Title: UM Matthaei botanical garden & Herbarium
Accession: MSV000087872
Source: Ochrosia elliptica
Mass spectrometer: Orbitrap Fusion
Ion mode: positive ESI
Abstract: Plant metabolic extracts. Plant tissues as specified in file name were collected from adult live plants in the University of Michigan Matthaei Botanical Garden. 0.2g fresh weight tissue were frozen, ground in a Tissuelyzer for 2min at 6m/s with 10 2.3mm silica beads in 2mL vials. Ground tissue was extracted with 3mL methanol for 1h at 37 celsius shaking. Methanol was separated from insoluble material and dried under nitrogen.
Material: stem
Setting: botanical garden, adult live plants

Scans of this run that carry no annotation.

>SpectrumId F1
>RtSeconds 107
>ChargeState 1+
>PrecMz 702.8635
| Mass | I |
| ----- | ----- |
| 226.9513 | 999 |
| 362.9260 | 169 |
| 158.9639 | 148 |
| 90.9775 | 73 |
| 294.9395 | 52 |
| 430.9133 | 25 |
| 242.9263 | 25 |
| 355.7923 | 22 |
| 368.1734 | 22 |
| 208.0002 | 21 |
| 154.9026 | 21 |

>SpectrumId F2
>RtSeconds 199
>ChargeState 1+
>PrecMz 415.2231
| Mass | I |
| ----- | ----- |
| 415.2289 | 999 |
| 397.1732 | 124 |
| 252.1383 | 85 |
| 212.1280 | 59 |
| 204.1016 | 48 |
| 220.0966 | 47 |
| 336.9639 | 46 |
| 238.1232 | 35 |
| 356.1842 | 29 |
| 230.2218 | 25 |
| 336.9990 | 25 |
| 82.8661 | 23 |
| 50.9076 | 19 |

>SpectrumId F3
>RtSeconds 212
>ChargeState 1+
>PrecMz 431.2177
| Mass | I |
| ----- | ----- |
| 413.2092 | 999 |
| 208.0973 | 808 |
| 414.1748 | 691 |
| 190.0856 | 616 |
| 242.1375 | 493 |
| 399.1914 | 420 |
| 220.0970 | 234 |
| 209.1045 | 223 |
| 210.1114 | 195 |
| 218.0814 | 171 |
| 374.1599 | 141 |
| 212.1280 | 140 |
| 204.1030 | 123 |
| 258.7645 | 110 |

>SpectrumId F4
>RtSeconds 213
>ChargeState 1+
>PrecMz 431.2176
| Mass | I |
| ----- | ----- |
| 431.2214 | 999 |
| 414.1762 | 290 |
| 208.0963 | 280 |
| 190.0865 | 202 |
| 242.1377 | 168 |
| 413.2147 | 144 |
| 220.0966 | 80 |
| 218.0802 | 80 |
| 209.1047 | 78 |
| 210.1125 | 67 |
| 399.1926 | 48 |
| 241.0934 | 46 |
| 194.0809 | 42 |
| 219.0886 | 37 |

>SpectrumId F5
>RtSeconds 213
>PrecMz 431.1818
| Mass | I |
| ----- | ----- |
| 431.1813 | 999 |
| 208.0965 | 132 |
| 414.1765 | 126 |
| 242.1380 | 99 |
| 190.0867 | 87 |
| 413.2112 | 80 |
| 210.1131 | 38 |
| 218.0814 | 34 |
| 209.1057 | 32 |
| 336.9135 | 30 |
| 374.1623 | 21 |
| 399.1918 | 21 |
| 194.0825 | 18 |
| 219.9845 | 17 |

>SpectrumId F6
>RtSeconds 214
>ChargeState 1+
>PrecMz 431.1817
| Mass | I |
| ----- | ----- |
| 208.0970 | 999 |
| 414.1763 | 771 |
| 190.0860 | 556 |
| 242.1385 | 405 |
| 413.2109 | 341 |
| 209.1043 | 229 |
| 210.1126 | 222 |
| 218.0810 | 174 |
| 220.0964 | 141 |
| 374.1608 | 126 |
| 241.0939 | 102 |
| 180.1016 | 94 |
| 296.1288 | 90 |
| 293.9099 | 81 |

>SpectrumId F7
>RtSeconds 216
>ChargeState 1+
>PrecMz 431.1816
| Mass | I |
| ----- | ----- |
| 208.0965 | 999 |
| 414.1764 | 707 |
| 190.0863 | 482 |
| 242.1380 | 473 |
| 413.2129 | 410 |
| 209.1047 | 217 |
| 210.1121 | 151 |
| 241.0950 | 120 |
| 374.1608 | 118 |
| 220.0965 | 114 |
| 194.0807 | 106 |
| 174.0911 | 100 |
| 218.0803 | 96 |
| 212.1273 | 76 |

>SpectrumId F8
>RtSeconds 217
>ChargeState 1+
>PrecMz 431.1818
| Mass | I |
| ----- | ----- |
| 208.0967 | 999 |
| 414.1768 | 781 |
| 190.0862 | 561 |
| 242.1381 | 381 |
| 209.1037 | 280 |
| 413.2140 | 263 |
| 210.1126 | 155 |
| 194.0810 | 129 |
| 374.1593 | 110 |
| 399.1907 | 109 |
| 397.1769 | 99 |
| 174.0911 | 90 |
| 387.1915 | 81 |
| 296.1280 | 75 |

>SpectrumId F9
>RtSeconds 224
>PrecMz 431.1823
| Mass | I |
| ----- | ----- |
| 431.1807 | 999 |
| 414.1765 | 253 |
| 208.0968 | 227 |
| 413.2128 | 64 |
| 209.1047 | 61 |
| 190.0865 | 55 |
| 242.1376 | 43 |
| 220.0966 | 25 |
| 374.1596 | 25 |
| 194.0813 | 20 |
| 397.1747 | 15 |
| 241.0939 | 15 |
| 387.1902 | 14 |
| 212.1275 | 12 |

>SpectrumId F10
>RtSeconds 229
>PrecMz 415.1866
| Mass | I |
| ----- | ----- |
| 415.1832 | 999 |
| 204.1016 | 156 |
| 397.1739 | 129 |
| 212.1279 | 68 |
| 224.1278 | 62 |
| 252.1385 | 52 |
| 220.0963 | 43 |
| 311.1021 | 36 |
| 397.2144 | 30 |
| 356.1849 | 27 |
| 344.1490 | 26 |
| 169.0862 | 24 |
| 387.2278 | 22 |
| 174.0914 | 22 |

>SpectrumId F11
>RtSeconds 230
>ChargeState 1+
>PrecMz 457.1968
| Mass | I |
| ----- | ----- |
| 457.2026 | 999 |
| 439.1487 | 445 |
| 381.1433 | 246 |
| 425.1697 | 204 |
| 442.1736 | 105 |
| 379.1271 | 80 |
| 407.1228 | 50 |
| 369.1455 | 44 |
| 363.0983 | 39 |
| 366.1191 | 37 |
| 439.2033 | 28 |
| 398.1432 | 21 |
| 393.1439 | 20 |
| 299.3072 | 18 |

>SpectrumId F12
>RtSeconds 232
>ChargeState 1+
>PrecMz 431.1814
| Mass | I |
| ----- | ----- |
| 414.1768 | 999 |
| 208.0967 | 682 |
| 209.1043 | 340 |
| 413.2146 | 161 |
| 190.0862 | 147 |
| 194.0815 | 124 |
| 241.0950 | 82 |
| 397.1757 | 82 |
| 219.0892 | 74 |
| 220.0962 | 62 |
| 374.1584 | 61 |
| 413.1639 | 60 |
| 162.0912 | 54 |
| 387.1907 | 53 |

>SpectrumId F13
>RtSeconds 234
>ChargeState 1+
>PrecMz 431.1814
| Mass | I |
| ----- | ----- |
| 414.1765 | 999 |
| 208.0966 | 810 |
| 209.1046 | 356 |
| 413.2121 | 272 |
| 220.0969 | 149 |
| 194.0818 | 143 |
| 241.0934 | 128 |
| 190.0870 | 121 |
| 218.0815 | 97 |
| 219.0889 | 96 |
| 374.1596 | 88 |
| 222.1124 | 79 |
| 162.0913 | 67 |
| 387.1924 | 66 |

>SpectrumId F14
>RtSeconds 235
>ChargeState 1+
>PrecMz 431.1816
| Mass | I |
| ----- | ----- |
| 414.1732 | 999 |
| 208.0967 | 828 |
| 413.2113 | 536 |
| 209.1048 | 317 |
| 190.0859 | 230 |
| 218.0815 | 214 |
| 220.0969 | 176 |
| 241.0955 | 138 |
| 219.0900 | 133 |
| 222.1131 | 118 |
| 194.0814 | 115 |
| 242.1390 | 98 |
| 387.1919 | 95 |
| 311.1767 | 85 |

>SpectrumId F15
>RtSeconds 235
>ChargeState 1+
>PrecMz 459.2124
| Mass | I |
| ----- | ----- |
| 441.2025 | 999 |
| 459.2100 | 778 |
| 226.1071 | 593 |
| 240.1225 | 277 |
| 220.0964 | 254 |
| 58.0659 | 232 |
| 98.0967 | 139 |
| 210.1120 | 138 |
| 409.1756 | 122 |
| 204.1018 | 111 |
| 178.0860 | 94 |
| 122.0601 | 91 |
| 218.0808 | 90 |
| 72.0814 | 88 |

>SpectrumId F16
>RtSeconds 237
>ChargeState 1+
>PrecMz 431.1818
| Mass | I |
| ----- | ----- |
| 208.0966 | 999 |
| 413.2100 | 913 |
| 414.1706 | 609 |
| 190.0864 | 394 |
| 209.1049 | 308 |
| 242.1381 | 277 |
| 414.2195 | 249 |
| 311.1739 | 160 |
| 220.0971 | 159 |
| 210.1130 | 121 |
| 218.0825 | 113 |
| 241.0965 | 110 |
| 222.1125 | 110 |
| 370.1658 | 98 |

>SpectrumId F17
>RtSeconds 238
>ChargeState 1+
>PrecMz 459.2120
| Mass | I |
| ----- | ----- |
| 441.2025 | 999 |
| 226.1070 | 608 |
| 220.0966 | 285 |
| 240.1227 | 277 |
| 58.0659 | 270 |
| 409.1766 | 150 |
| 204.1019 | 129 |
| 413.2074 | 102 |
| 98.0966 | 100 |
| 210.1119 | 90 |
| 208.0966 | 88 |
| 178.0862 | 76 |
| 122.0602 | 62 |
| 72.0814 | 62 |

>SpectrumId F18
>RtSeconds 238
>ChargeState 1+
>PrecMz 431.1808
| Mass | I |
| ----- | ----- |
| 190.0862 | 999 |
| 242.1385 | 928 |
| 413.2088 | 820 |
| 208.0967 | 698 |
| 210.1122 | 442 |
| 414.2162 | 345 |
| 414.1765 | 315 |
| 209.1048 | 169 |
| 220.0970 | 164 |
| 174.0916 | 143 |
| 311.1756 | 134 |
| 222.1121 | 124 |
| 169.0863 | 105 |
| 399.1921 | 101 |

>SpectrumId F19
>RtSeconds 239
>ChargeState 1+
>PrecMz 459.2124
| Mass | I |
| ----- | ----- |
| 459.2167 | 999 |
| 441.2032 | 715 |
| 226.1071 | 419 |
| 220.0966 | 197 |
| 240.1228 | 190 |
| 58.0659 | 171 |
| 204.1019 | 127 |
| 409.1762 | 96 |
| 210.1121 | 90 |
| 98.0968 | 89 |
| 178.0860 | 70 |
| 122.0602 | 59 |
| 413.2062 | 56 |
| 195.0652 | 46 |

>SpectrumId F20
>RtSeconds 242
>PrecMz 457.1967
| Mass | I |
| ----- | ----- |
| 457.2009 | 999 |
| 439.1474 | 134 |
| 381.1445 | 105 |
| 425.1702 | 101 |
| 442.1729 | 75 |
| 379.1310 | 24 |
| 366.1249 | 18 |
| 409.1430 | 14 |
| 398.1521 | 12 |
| 407.1247 | 12 |
| 369.1460 | 9 |
| 363.0984 | 8 |
| 397.1397 | 6 |
| 210.1131 | 5 |

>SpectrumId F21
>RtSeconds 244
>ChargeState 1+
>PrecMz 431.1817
| Mass | I |
| ----- | ----- |
| 413.2088 | 999 |
| 374.1594 | 455 |
| 208.0967 | 395 |
| 414.2245 | 379 |
| 414.1764 | 251 |
| 220.0966 | 243 |
| 296.1278 | 221 |
| 268.1325 | 206 |
| 311.1747 | 199 |
| 389.2056 | 194 |
| 400.1751 | 189 |
| 176.0703 | 170 |
| 399.1953 | 165 |
| 218.0809 | 160 |

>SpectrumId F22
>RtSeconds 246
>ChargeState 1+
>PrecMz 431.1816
| Mass | I |
| ----- | ----- |
| 414.1753 | 999 |
| 431.1782 | 912 |
| 208.0967 | 675 |
| 209.1045 | 295 |
| 413.2109 | 226 |
| 399.1933 | 115 |
| 194.0813 | 102 |
| 219.0886 | 93 |
| 241.0945 | 83 |
| 220.0973 | 81 |
| 190.0864 | 76 |
| 311.1753 | 70 |
| 397.1764 | 68 |
| 222.1120 | 58 |

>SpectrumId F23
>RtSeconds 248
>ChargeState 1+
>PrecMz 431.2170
| Mass | I |
| ----- | ----- |
| 431.2220 | 999 |
| 413.2093 | 213 |
| 414.2167 | 179 |
| 399.1915 | 90 |
| 220.0967 | 86 |
| 311.1746 | 57 |
| 218.0808 | 56 |
| 222.1122 | 53 |
| 208.0967 | 37 |
| 400.1748 | 28 |
| 226.1070 | 25 |
| 244.1200 | 22 |
| 230.1059 | 22 |
| 190.0861 | 22 |

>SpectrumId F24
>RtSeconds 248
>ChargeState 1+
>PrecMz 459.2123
| Mass | I |
| ----- | ----- |
| 441.2024 | 999 |
| 226.1071 | 725 |
| 240.1227 | 398 |
| 220.0967 | 379 |
| 58.0659 | 224 |
| 409.1751 | 143 |
| 98.0968 | 124 |
| 204.1020 | 111 |
| 385.1766 | 105 |
| 208.0971 | 97 |
| 413.2093 | 91 |
| 122.0601 | 89 |
| 210.1129 | 82 |
| 72.0815 | 79 |

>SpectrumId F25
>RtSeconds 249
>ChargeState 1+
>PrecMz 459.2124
| Mass | I |
| ----- | ----- |
| 441.2024 | 999 |
| 226.1071 | 794 |
| 459.2174 | 793 |
| 220.0967 | 371 |
| 240.1228 | 366 |
| 58.0659 | 278 |
| 409.1759 | 151 |
| 385.1755 | 132 |
| 208.0967 | 112 |
| 98.0966 | 106 |
| 178.0861 | 96 |
| 413.2086 | 95 |
| 417.2023 | 92 |
| 210.1119 | 92 |

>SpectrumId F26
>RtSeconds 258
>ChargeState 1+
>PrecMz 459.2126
| Mass | I |
| ----- | ----- |
| 441.2030 | 999 |
| 226.1072 | 914 |
| 220.0968 | 409 |
| 240.1227 | 403 |
| 58.0659 | 291 |
| 385.1754 | 219 |
| 98.0969 | 168 |
| 409.1758 | 144 |
| 122.0601 | 128 |
| 208.0969 | 126 |
| 417.2022 | 116 |
| 232.1203 | 113 |
| 178.0862 | 111 |
| 413.2077 | 98 |

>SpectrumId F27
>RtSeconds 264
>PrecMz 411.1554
| Mass | I |
| ----- | ----- |
| 411.1520 | 999 |
| 379.1281 | 182 |
| 325.0816 | 124 |
| 393.1412 | 40 |
| 351.1331 | 29 |
| 297.0869 | 22 |
| 395.1605 | 11 |
| 340.1522 | 11 |
| 309.1231 | 10 |
| 396.1696 | 9 |
| 186.0910 | 8 |

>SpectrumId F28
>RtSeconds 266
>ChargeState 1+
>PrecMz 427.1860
| Mass | I |
| ----- | ----- |
| 427.1822 | 999 |
| 344.1491 | 251 |
| 409.1760 | 82 |
| 312.1225 | 64 |
| 218.0810 | 54 |
| 186.0912 | 53 |
| 367.1557 | 52 |
| 273.1596 | 46 |
| 216.1016 | 35 |
| 273.1234 | 31 |
| 230.1172 | 31 |
| 395.1541 | 30 |
| 217.1093 | 23 |
| 242.1180 | 19 |

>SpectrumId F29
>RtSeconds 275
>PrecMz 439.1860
| Mass | I |
| ----- | ----- |
| 439.1898 | 999 |
| 277.1333 | 565 |
| 421.1756 | 186 |
| 363.0966 | 175 |
| 379.1278 | 130 |
| 349.1538 | 112 |
| 407.1183 | 26 |
| 319.1066 | 20 |
| 353.0767 | 15 |

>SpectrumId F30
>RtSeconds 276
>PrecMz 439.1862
| Mass | I |
| ----- | ----- |
| 277.1333 | 999 |
| 421.1753 | 223 |
| 349.1543 | 88 |

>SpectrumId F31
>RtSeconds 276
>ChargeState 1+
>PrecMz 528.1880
| Mass | I |
| ----- | ----- |
| 528.1862 | 999 |
| 484.1973 | 925 |
| 440.2080 | 789 |
| 330.1234 | 100 |
| 425.1833 | 78 |
| 408.1811 | 70 |
| 344.1388 | 65 |
| 329.1283 | 36 |
| 331.1416 | 25 |
| 491.9099 | 23 |
| 380.1906 | 22 |
| 165.8077 | 19 |
| 78.9361 | 19 |
| 447.5116 | 19 |

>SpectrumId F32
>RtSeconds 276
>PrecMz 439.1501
| Mass | I |
| ----- | ----- |
| 277.1333 | 999 |
| 421.1753 | 370 |
| 349.1540 | 102 |
| 319.1083 | 31 |

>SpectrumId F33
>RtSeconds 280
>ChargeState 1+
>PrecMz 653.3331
| Mass | I |
| ----- | ----- |
| 309.1594 | 999 |
| 327.1699 | 393 |
| 292.1567 | 373 |
| 277.1331 | 366 |
| 265.1333 | 219 |
| 282.1484 | 168 |
| 238.1224 | 164 |
| 264.1383 | 105 |
| 291.1491 | 70 |
| 254.1177 | 42 |
| 140.0705 | 35 |
| 166.0858 | 26 |
| 160.0756 | 23 |
| 310.1663 | 22 |

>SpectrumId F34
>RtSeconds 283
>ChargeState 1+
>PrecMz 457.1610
| Mass | I |
| ----- | ----- |
| 220.0966 | 999 |
| 457.1569 | 690 |
| 425.1335 | 523 |
| 439.1496 | 353 |
| 192.0654 | 319 |
| 218.0810 | 193 |
| 206.0448 | 166 |
| 407.1230 | 122 |
| 238.0704 | 104 |
| 397.1830 | 83 |
| 379.1276 | 82 |
| 397.1295 | 76 |
| 192.1015 | 61 |
| 425.2010 | 45 |

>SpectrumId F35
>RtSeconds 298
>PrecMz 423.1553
| Mass | I |
| ----- | ----- |
| 423.1538 | 999 |
| 247.1228 | 647 |

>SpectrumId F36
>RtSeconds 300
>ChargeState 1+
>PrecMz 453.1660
| Mass | I |
| ----- | ----- |
| 277.1334 | 999 |
| 453.1651 | 443 |
| 409.1386 | 59 |
| 393.1358 | 29 |
| 393.1884 | 28 |
| 421.1382 | 21 |

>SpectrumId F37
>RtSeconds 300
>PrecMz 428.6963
| Mass | I |
| ----- | ----- |
| 178.0861 | 999 |
| 210.1123 | 584 |
| 397.1752 | 288 |
| 108.0810 | 210 |
| 124.0394 | 199 |
| 179.0896 | 132 |
| 346.1276 | 122 |
| 423.1914 | 109 |
| 411.1930 | 105 |
| 211.1159 | 88 |
| 314.1017 | 81 |
| 275.1388 | 72 |
| 166.0861 | 49 |
| 412.1964 | 47 |

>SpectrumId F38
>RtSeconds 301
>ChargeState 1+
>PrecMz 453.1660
| Mass | I |
| ----- | ----- |
| 277.1333 | 999 |
| 453.1618 | 443 |
| 409.1389 | 87 |
| 393.1848 | 59 |
| 389.1139 | 22 |

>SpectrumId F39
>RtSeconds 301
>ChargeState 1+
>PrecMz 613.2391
| Mass | I |
| ----- | ----- |
| 328.0813 | 999 |
| 356.1124 | 892 |
| 613.2376 | 791 |
| 399.1542 | 177 |
| 310.0708 | 142 |
| 234.0754 | 116 |
| 441.2022 | 75 |
| 338.1032 | 68 |
| 328.1161 | 60 |
| 151.0383 | 59 |
| 249.1207 | 57 |
| 337.0573 | 54 |
| 159.0150 | 50 |
| 559.1575 | 49 |

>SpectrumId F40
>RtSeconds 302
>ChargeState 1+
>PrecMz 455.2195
| Mass | I |
| ----- | ----- |
| 455.2176 | 999 |
| 409.1755 | 440 |
| 423.1501 | 237 |
| 395.1565 | 162 |
| 411.1944 | 122 |
| 379.1264 | 52 |
| 391.1289 | 47 |
| 395.1994 | 30 |
| 363.1339 | 24 |
| 364.1423 | 23 |
| 279.1394 | 23 |
| 335.1401 | 20 |
| 277.1333 | 19 |
| 278.1365 | 18 |

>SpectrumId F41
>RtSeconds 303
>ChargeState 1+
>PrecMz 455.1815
| Mass | I |
| ----- | ----- |
| 423.1533 | 999 |
| 395.1590 | 711 |
| 409.1762 | 471 |
| 391.1284 | 135 |
| 379.1275 | 134 |
| 364.1413 | 122 |
| 411.1956 | 120 |
| 335.1384 | 88 |
| 351.1331 | 69 |
| 363.1338 | 66 |
| 279.1397 | 38 |
| 411.1510 | 29 |
| 278.1365 | 27 |
| 277.1331 | 27 |

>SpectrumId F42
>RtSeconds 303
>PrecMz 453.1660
| Mass | I |
| ----- | ----- |
| 277.1332 | 999 |
| 409.1379 | 101 |
| 393.1814 | 23 |

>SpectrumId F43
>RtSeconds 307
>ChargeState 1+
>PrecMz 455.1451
| Mass | I |
| ----- | ----- |
| 455.1451 | 999 |
| 379.0915 | 438 |
| 395.1973 | 182 |
| 437.1340 | 122 |
| 377.1128 | 57 |
| 405.1090 | 32 |
| 391.1273 | 21 |
| 350.0992 | 19 |
| 411.1557 | 19 |
| 423.1509 | 17 |
| 393.1459 | 16 |
| 279.1417 | 11 |
| 382.1253 | 10 |

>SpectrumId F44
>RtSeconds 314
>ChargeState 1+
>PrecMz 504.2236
| Mass | I |
| ----- | ----- |
| 487.1975 | 999 |
| 504.2261 | 588 |
| 461.2189 | 346 |
| 436.8240 | 34 |
| 434.8945 | 32 |

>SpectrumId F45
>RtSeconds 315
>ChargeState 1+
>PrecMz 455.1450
| Mass | I |
| ----- | ----- |
| 395.1234 | 999 |
| 423.1913 | 740 |
| 455.1447 | 264 |
| 367.1286 | 238 |
| 349.1174 | 60 |

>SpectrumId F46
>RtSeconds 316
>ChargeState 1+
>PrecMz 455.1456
| Mass | I |
| ----- | ----- |
| 395.1234 | 999 |
| 423.1914 | 809 |
| 455.1457 | 236 |
| 367.1283 | 217 |
| 349.1183 | 55 |
| 440.1567 | 32 |
| 409.1382 | 20 |

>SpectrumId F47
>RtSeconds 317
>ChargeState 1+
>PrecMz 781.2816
| Mass | I |
| ----- | ----- |
| 207.0651 | 999 |
| 413.1698 | 171 |
| 395.1608 | 106 |
| 188.0704 | 92 |
| 396.1421 | 90 |
| 175.0384 | 90 |
| 311.1036 | 68 |
| 351.1093 | 61 |
| 369.1195 | 54 |
| 144.0814 | 47 |
| 165.0554 | 43 |
| 343.1278 | 42 |
| 340.1559 | 39 |
| 575.2256 | 39 |

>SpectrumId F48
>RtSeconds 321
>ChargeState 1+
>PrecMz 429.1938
| Mass | I |
| ----- | ----- |
| 429.1888 | 999 |
| 411.1547 | 735 |
| 220.0963 | 159 |
| 206.0806 | 158 |
| 192.1021 | 104 |
| 393.1439 | 80 |
| 192.0659 | 71 |
| 401.1710 | 54 |
| 383.1582 | 40 |
| 224.1283 | 34 |
| 414.1691 | 30 |
| 412.1370 | 28 |
| 414.1193 | 28 |
| 210.0760 | 26 |

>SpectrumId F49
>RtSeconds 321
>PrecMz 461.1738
| Mass | I |
| ----- | ----- |
| 461.1703 | 999 |
| 411.1546 | 650 |
| 429.1653 | 430 |
| 407.1237 | 67 |
| 206.0810 | 65 |
| 401.1704 | 44 |
| 220.0967 | 37 |
| 375.0968 | 31 |
| 393.1440 | 28 |
| 192.1018 | 24 |
| 383.1593 | 21 |
| 192.0649 | 14 |

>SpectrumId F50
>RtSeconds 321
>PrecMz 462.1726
| Mass | I |
| ----- | ----- |
| 462.1734 | 999 |
| 412.1579 | 524 |
| 430.1685 | 355 |
| 408.1268 | 55 |
| 402.1737 | 36 |
| 411.1546 | 30 |
| 206.0811 | 30 |
| 207.0844 | 27 |
| 376.1005 | 27 |
| 394.1480 | 19 |
| 429.1659 | 17 |
| 384.1632 | 17 |
| 221.1006 | 15 |
| 220.0963 | 15 |

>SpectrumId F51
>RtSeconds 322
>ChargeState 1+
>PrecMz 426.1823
| Mass | I |
| ----- | ----- |
| 426.1788 | 999 |
| 276.1255 | 442 |
| 277.1332 | 414 |
| 150.0548 | 20 |
| 262.1104 | 14 |
| 261.1027 | 12 |

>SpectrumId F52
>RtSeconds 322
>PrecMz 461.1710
| Mass | I |
| ----- | ----- |
| 461.1704 | 999 |
| 411.1547 | 942 |
| 429.1655 | 674 |
| 206.0809 | 88 |
| 407.1237 | 63 |
| 401.1704 | 55 |
| 220.0968 | 51 |
| 393.1432 | 34 |
| 192.1014 | 32 |
| 375.0952 | 25 |
| 383.1597 | 25 |

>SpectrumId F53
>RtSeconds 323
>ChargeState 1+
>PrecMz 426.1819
| Mass | I |
| ----- | ----- |
| 426.1782 | 999 |
| 276.1256 | 425 |
| 277.1333 | 393 |
| 350.1214 | 28 |
| 150.0542 | 19 |
| 366.1870 | 10 |
| 261.1017 | 9 |

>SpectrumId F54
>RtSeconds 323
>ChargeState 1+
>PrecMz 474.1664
| Mass | I |
| ----- | ----- |
| 474.1651 | 999 |
| 442.1681 | 143 |
| 328.1076 | 107 |
| 441.1650 | 7 |

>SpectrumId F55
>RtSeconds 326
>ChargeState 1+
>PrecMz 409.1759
| Mass | I |
| ----- | ----- |
| 409.1790 | 999 |
| 391.1287 | 236 |
| 363.1312 | 42 |
| 377.1499 | 39 |
| 323.1035 | 20 |
| 357.9194 | 7 |
| 342.3753 | 7 |
| 62.0617 | 6 |
| 260.2543 | 6 |

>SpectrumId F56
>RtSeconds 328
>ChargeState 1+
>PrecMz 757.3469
| Mass | I |
| ----- | ----- |
| 218.0810 | 999 |
| 279.1488 | 261 |
| 277.1331 | 227 |
| 721.3226 | 207 |
| 516.2491 | 105 |
| 503.2444 | 96 |
| 486.2137 | 90 |
| 739.3332 | 89 |
| 484.2235 | 76 |
| 280.1569 | 72 |
| 291.1492 | 53 |
| 250.1220 | 45 |
| 458.2169 | 44 |
| 264.1259 | 39 |

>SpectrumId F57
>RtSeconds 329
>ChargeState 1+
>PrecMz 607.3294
| Mass | I |
| ----- | ----- |
| 279.1490 | 999 |
| 226.1223 | 205 |
| 267.1487 | 132 |
| 329.1861 | 120 |
| 200.1070 | 47 |
| 142.0862 | 32 |
| 311.1760 | 26 |

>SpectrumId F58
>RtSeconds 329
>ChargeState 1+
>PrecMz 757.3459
| Mass | I |
| ----- | ----- |
| 218.0811 | 999 |
| 279.1490 | 369 |
| 721.3234 | 324 |
| 277.1332 | 283 |
| 516.2512 | 129 |
| 503.2463 | 124 |
| 486.2156 | 113 |
| 739.3263 | 110 |
| 484.2255 | 76 |
| 458.2190 | 76 |
| 291.1494 | 73 |
| 280.1556 | 62 |
| 689.2908 | 60 |
| 218.0600 | 55 |

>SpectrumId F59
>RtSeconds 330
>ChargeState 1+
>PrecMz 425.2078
| Mass | I |
| ----- | ----- |
| 425.2083 | 999 |
| 349.1187 | 143 |
| 365.1877 | 75 |
| 335.1772 | 61 |
| 305.1653 | 39 |
| 182.0753 | 27 |
| 147.1211 | 26 |
| 115.0768 | 25 |
| 141.0430 | 24 |
| 136.0523 | 21 |
| 54.0597 | 20 |

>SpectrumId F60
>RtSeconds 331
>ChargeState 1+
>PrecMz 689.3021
| Mass | I |
| ----- | ----- |
| 281.1645 | 999 |
| 329.1855 | 559 |
| 226.1225 | 340 |
| 267.1486 | 128 |
| 311.1752 | 88 |
| 252.1377 | 73 |
| 264.1381 | 51 |
| 238.1218 | 47 |
| 200.1079 | 42 |
| 409.1430 | 40 |
| 142.0862 | 32 |
| 293.1638 | 28 |

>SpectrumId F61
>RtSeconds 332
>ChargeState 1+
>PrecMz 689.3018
| Mass | I |
| ----- | ----- |
| 281.1645 | 999 |
| 329.1853 | 557 |
| 226.1222 | 344 |
| 267.1490 | 134 |
| 311.1759 | 99 |
| 264.1391 | 80 |
| 252.1377 | 69 |
| 200.1069 | 46 |
| 238.1225 | 41 |
| 503.8847 | 40 |
| 518.8264 | 39 |
| 551.4852 | 37 |
| 214.1206 | 37 |
| 315.7057 | 36 |

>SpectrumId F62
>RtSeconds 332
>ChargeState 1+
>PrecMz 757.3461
| Mass | I |
| ----- | ----- |
| 218.0811 | 999 |
| 721.3217 | 348 |
| 279.1489 | 317 |
| 277.1335 | 255 |
| 516.2491 | 141 |
| 486.2136 | 111 |
| 503.2417 | 108 |
| 484.2251 | 94 |
| 280.1570 | 59 |
| 739.3339 | 58 |
| 291.1495 | 52 |
| 458.2206 | 48 |
| 250.1235 | 44 |
| 263.1315 | 41 |

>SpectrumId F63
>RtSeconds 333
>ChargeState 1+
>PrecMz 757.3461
| Mass | I |
| ----- | ----- |
| 218.0810 | 999 |
| 279.1494 | 385 |
| 721.3237 | 298 |
| 277.1340 | 235 |
| 516.2501 | 151 |
| 486.2121 | 97 |
| 503.2435 | 86 |
| 484.2244 | 69 |
| 502.2342 | 66 |
| 689.2967 | 61 |
| 739.3271 | 60 |
| 487.2258 | 54 |
| 265.1343 | 53 |
| 250.1218 | 46 |

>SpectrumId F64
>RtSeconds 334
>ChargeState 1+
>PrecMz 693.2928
| Mass | I |
| ----- | ----- |
| 283.1075 | 999 |
| 693.2899 | 229 |
| 423.1912 | 167 |
| 411.1909 | 107 |

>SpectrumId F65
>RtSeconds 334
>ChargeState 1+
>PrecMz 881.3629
| Mass | I |
| ----- | ----- |
| 226.1069 | 999 |
| 208.0965 | 510 |
| 431.1815 | 352 |
| 881.3540 | 182 |
| 218.0808 | 161 |
| 183.0653 | 135 |
| 863.3344 | 52 |
| 449.1695 | 49 |
| 451.1835 | 49 |
| 417.1633 | 47 |
| 826.2166 | 42 |
| 242.1354 | 39 |

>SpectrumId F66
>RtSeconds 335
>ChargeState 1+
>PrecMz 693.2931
| Mass | I |
| ----- | ----- |
| 283.1075 | 999 |
| 693.2858 | 230 |
| 423.1922 | 151 |
| 411.1903 | 145 |
| 330.7851 | 26 |
| 452.7344 | 23 |
| 242.1347 | 23 |
| 352.6803 | 22 |
| 357.8018 | 22 |
| 437.2823 | 21 |
| 82.8960 | 21 |
| 230.0080 | 20 |

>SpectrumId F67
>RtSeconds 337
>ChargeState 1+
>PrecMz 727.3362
| Mass | I |
| ----- | ----- |
| 218.0810 | 999 |
| 691.3129 | 299 |
| 247.1227 | 198 |
| 249.1383 | 170 |
| 486.2386 | 95 |
| 454.2098 | 59 |
| 261.1384 | 57 |
| 709.3249 | 42 |
| 659.2766 | 30 |
| 457.2145 | 29 |
| 701.8207 | 28 |
| 473.2337 | 27 |
| 195.9097 | 27 |
| 660.3408 | 25 |

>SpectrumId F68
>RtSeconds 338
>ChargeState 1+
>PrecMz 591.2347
| Mass | I |
| ----- | ----- |
| 379.1644 | 999 |
| 591.2330 | 593 |
| 247.1228 | 31 |

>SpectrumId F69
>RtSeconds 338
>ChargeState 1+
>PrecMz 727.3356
| Mass | I |
| ----- | ----- |
| 218.0809 | 999 |
| 691.3091 | 310 |
| 249.1385 | 181 |
| 247.1228 | 143 |
| 261.1377 | 78 |
| 486.2390 | 77 |
| 454.2103 | 62 |
| 709.3329 | 49 |
| 220.1123 | 36 |
| 372.9527 | 32 |
| 472.2233 | 32 |
| 339.8343 | 29 |
| 220.1426 | 28 |
| 61.9597 | 25 |

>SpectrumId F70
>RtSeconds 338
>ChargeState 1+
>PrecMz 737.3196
| Mass | I |
| ----- | ----- |
| 259.1075 | 999 |
| 719.3060 | 351 |
| 167.0704 | 237 |
| 337.1542 | 182 |
| 413.1703 | 146 |
| 690.2790 | 129 |
| 419.1584 | 122 |
| 379.1300 | 66 |
| 395.1599 | 64 |
| 381.1419 | 56 |
| 337.0836 | 56 |
| 337.0453 | 51 |
| 277.0964 | 38 |
| 411.1505 | 33 |

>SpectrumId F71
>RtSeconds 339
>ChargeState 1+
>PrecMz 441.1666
| Mass | I |
| ----- | ----- |
| 409.1392 | 999 |
| 441.1653 | 455 |
| 218.0799 | 69 |
| 92.1100 | 47 |

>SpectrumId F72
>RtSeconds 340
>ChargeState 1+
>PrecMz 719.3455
| Mass | I |
| ----- | ----- |
| 411.1912 | 999 |
| 309.0865 | 899 |
| 309.1593 | 764 |
| 251.1297 | 357 |
| 337.0669 | 93 |
| 337.0308 | 72 |
| 259.1076 | 69 |
| 291.1490 | 63 |
| 292.1573 | 57 |
| 276.1340 | 53 |
| 587.9045 | 44 |
| 306.2415 | 43 |
| 635.9128 | 43 |
| 65.8824 | 38 |

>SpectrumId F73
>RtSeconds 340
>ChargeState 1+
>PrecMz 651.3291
| Mass | I |
| ----- | ----- |
| 651.3289 | 999 |
| 465.2021 | 226 |
| 435.1919 | 159 |
| 281.1295 | 45 |
| 375.1836 | 36 |
| 636.2034 | 35 |
| 624.1196 | 34 |
| 189.8831 | 34 |
| 347.8861 | 34 |
| 143.9751 | 29 |
| 619.8858 | 29 |

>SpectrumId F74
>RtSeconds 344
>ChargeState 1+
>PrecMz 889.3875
| Mass | I |
| ----- | ----- |
| 445.1965 | 999 |
| 413.1702 | 963 |
| 431.1810 | 390 |
| 371.1597 | 259 |
| 327.1334 | 152 |
| 427.1866 | 80 |
| 395.1603 | 65 |
| 218.0807 | 65 |
| 353.1490 | 41 |
| 220.0961 | 25 |

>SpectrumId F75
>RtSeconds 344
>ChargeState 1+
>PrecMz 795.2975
| Mass | I |
| ----- | ----- |
| 221.0804 | 999 |
| 413.1707 | 111 |
| 188.0705 | 108 |
| 396.1447 | 107 |
| 395.1600 | 62 |
| 343.1290 | 48 |
| 165.0551 | 41 |
| 467.1856 | 33 |
| 82.8683 | 33 |
| 417.4679 | 32 |
| 564.8210 | 31 |
| 316.6605 | 30 |
| 63.9369 | 22 |

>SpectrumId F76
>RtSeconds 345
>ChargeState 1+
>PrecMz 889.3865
| Mass | I |
| ----- | ----- |
| 445.1967 | 999 |
| 413.1703 | 922 |
| 431.1812 | 398 |
| 371.1599 | 236 |
| 327.1340 | 140 |
| 427.1867 | 88 |
| 218.0814 | 67 |
| 395.1592 | 66 |
| 353.1504 | 39 |
| 212.0917 | 24 |
| 220.0973 | 24 |
| 225.9533 | 22 |

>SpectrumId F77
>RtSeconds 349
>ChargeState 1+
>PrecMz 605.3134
| Mass | I |
| ----- | ----- |
| 279.1488 | 999 |
| 327.1703 | 194 |
| 247.1229 | 192 |
| 337.0799 | 70 |
| 309.1592 | 62 |
| 265.1323 | 51 |
| 266.1420 | 47 |
| 283.1423 | 35 |
| 84.0458 | 33 |
| 297.9984 | 32 |
| 329.1479 | 31 |
| 96.0216 | 28 |

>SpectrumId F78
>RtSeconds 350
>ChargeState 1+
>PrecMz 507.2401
| Mass | I |
| ----- | ----- |
| 507.2388 | 999 |
| 333.1592 | 178 |
| 160.0756 | 142 |
| 348.1705 | 78 |
| 331.1437 | 37 |
| 323.1395 | 14 |
| 401.1025 | 10 |
| 305.0066 | 10 |

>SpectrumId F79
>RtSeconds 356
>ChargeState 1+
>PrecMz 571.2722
| Mass | I |
| ----- | ----- |
| 247.1227 | 999 |
| 325.1542 | 245 |
| 277.1339 | 122 |
| 307.1442 | 107 |
| 289.1339 | 87 |
| 337.0879 | 81 |
| 290.1402 | 51 |
| 232.1370 | 50 |
| 409.4084 | 48 |
| 387.9549 | 45 |
| 465.6919 | 45 |
| 137.1696 | 44 |
| 131.1008 | 40 |
| 127.0194 | 39 |

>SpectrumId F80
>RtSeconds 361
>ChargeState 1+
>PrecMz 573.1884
| Mass | I |
| ----- | ----- |
| 573.1851 | 999 |
| 333.1233 | 940 |
| 247.1221 | 201 |
| 195.0658 | 108 |
| 337.0650 | 78 |
| 337.1011 | 76 |
| 407.1119 | 50 |
| 246.1164 | 50 |
| 224.9707 | 46 |
| 137.0598 | 45 |
| 69.8832 | 40 |
| 70.0262 | 37 |
| 82.8858 | 36 |

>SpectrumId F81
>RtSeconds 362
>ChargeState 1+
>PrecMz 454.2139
| Mass | I |
| ----- | ----- |
| 454.2121 | 999 |
| 247.1231 | 151 |
| 208.0962 | 128 |
| 436.1214 | 60 |
| 180.0652 | 47 |
| 337.1141 | 37 |
| 439.1869 | 21 |
| 277.1337 | 17 |
| 229.8355 | 17 |
| 66.9415 | 16 |
| 112.9200 | 14 |
| 152.9727 | 14 |

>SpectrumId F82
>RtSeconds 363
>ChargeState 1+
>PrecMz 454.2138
| Mass | I |
| ----- | ----- |
| 454.2119 | 999 |
| 208.0969 | 160 |
| 247.1210 | 134 |
| 436.1207 | 94 |
| 395.1742 | 83 |
| 180.0657 | 53 |
| 413.1822 | 44 |
| 401.8073 | 28 |
| 89.0611 | 27 |
| 306.0379 | 27 |
| 111.0827 | 26 |

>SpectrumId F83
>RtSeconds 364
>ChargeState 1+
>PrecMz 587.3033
| Mass | I |
| ----- | ----- |
| 279.1488 | 999 |
| 309.1593 | 620 |
| 251.1299 | 370 |
| 292.1573 | 83 |
| 291.1486 | 69 |
| 250.1228 | 43 |
| 186.0914 | 32 |
| 309.1947 | 28 |
| 277.1335 | 27 |
| 276.1387 | 25 |
| 202.0871 | 23 |
| 264.1381 | 20 |

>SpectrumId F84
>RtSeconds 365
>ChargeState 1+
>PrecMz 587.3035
| Mass | I |
| ----- | ----- |
| 279.1488 | 999 |
| 309.1594 | 608 |
| 251.1305 | 270 |
| 339.1710 | 77 |
| 292.1561 | 66 |
| 291.1482 | 51 |
| 186.0914 | 48 |
| 277.1337 | 35 |
| 439.8515 | 28 |
| 114.8874 | 25 |

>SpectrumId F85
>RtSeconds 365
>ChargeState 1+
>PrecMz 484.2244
| Mass | I |
| ----- | ----- |
| 484.2225 | 999 |
| 277.1325 | 145 |
| 208.0971 | 119 |
| 180.0653 | 43 |
| 279.1494 | 24 |
| 333.1039 | 23 |

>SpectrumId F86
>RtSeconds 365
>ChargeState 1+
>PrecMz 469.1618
| Mass | I |
| ----- | ----- |
| 469.1602 | 999 |
| 438.1417 | 269 |
| 425.1331 | 182 |
| 437.1352 | 58 |
| 337.0891 | 31 |
| 380.1131 | 28 |
| 393.1052 | 28 |
| 337.1228 | 20 |
| 395.1951 | 19 |
| 214.7760 | 19 |
| 302.2644 | 18 |
| 274.0032 | 16 |
| 110.0990 | 16 |
| 77.0214 | 15 |

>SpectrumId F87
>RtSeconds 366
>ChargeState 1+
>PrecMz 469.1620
| Mass | I |
| ----- | ----- |
| 469.1600 | 999 |
| 438.1425 | 293 |
| 425.1333 | 184 |
| 337.0907 | 76 |
| 437.1341 | 55 |
| 156.1286 | 29 |
| 408.1043 | 28 |
| 88.0500 | 27 |
| 88.9904 | 27 |
| 72.9228 | 24 |
| 112.8461 | 23 |

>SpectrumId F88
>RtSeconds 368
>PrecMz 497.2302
| Mass | I |
| ----- | ----- |
| 409.1756 | 999 |
| 453.2381 | 576 |
| 423.1484 | 290 |
| 437.2067 | 143 |
| 465.2036 | 68 |
| 395.1573 | 63 |
| 423.1941 | 53 |
| 482.2402 | 53 |
| 335.1382 | 46 |
| 363.1340 | 42 |
| 364.1403 | 32 |
| 391.1278 | 28 |
| 379.1655 | 25 |
| 365.1494 | 22 |

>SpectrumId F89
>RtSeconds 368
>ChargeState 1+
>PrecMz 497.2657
| Mass | I |
| ----- | ----- |
| 497.2678 | 999 |
| 409.1763 | 699 |
| 423.1502 | 432 |
| 453.2381 | 378 |
| 437.2062 | 218 |
| 465.2029 | 96 |
| 395.1614 | 85 |
| 335.1369 | 79 |
| 363.1337 | 77 |
| 364.1425 | 64 |
| 379.1297 | 46 |
| 391.1312 | 45 |
| 482.2378 | 24 |
| 330.1215 | 22 |

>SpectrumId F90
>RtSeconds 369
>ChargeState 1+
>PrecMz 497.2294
| Mass | I |
| ----- | ----- |
| 497.2265 | 999 |
| 423.1540 | 328 |
| 437.2071 | 168 |
| 409.1736 | 103 |
| 330.1188 | 99 |
| 395.1568 | 63 |
| 364.1432 | 59 |
| 453.2331 | 56 |
| 335.1407 | 52 |
| 329.1145 | 52 |
| 379.1320 | 50 |
| 480.4651 | 43 |
| 414.3137 | 42 |
| 83.9262 | 31 |

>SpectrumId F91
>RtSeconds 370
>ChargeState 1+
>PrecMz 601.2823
| Mass | I |
| ----- | ----- |
| 277.1332 | 999 |
| 325.1547 | 696 |
| 307.1439 | 290 |
| 289.1334 | 136 |
| 290.1413 | 133 |
| 265.1332 | 104 |
| 238.1227 | 90 |
| 266.1172 | 53 |
| 337.1313 | 48 |
| 293.1645 | 45 |
| 186.0910 | 39 |
| 240.1018 | 37 |
| 309.1603 | 36 |
| 337.0959 | 36 |
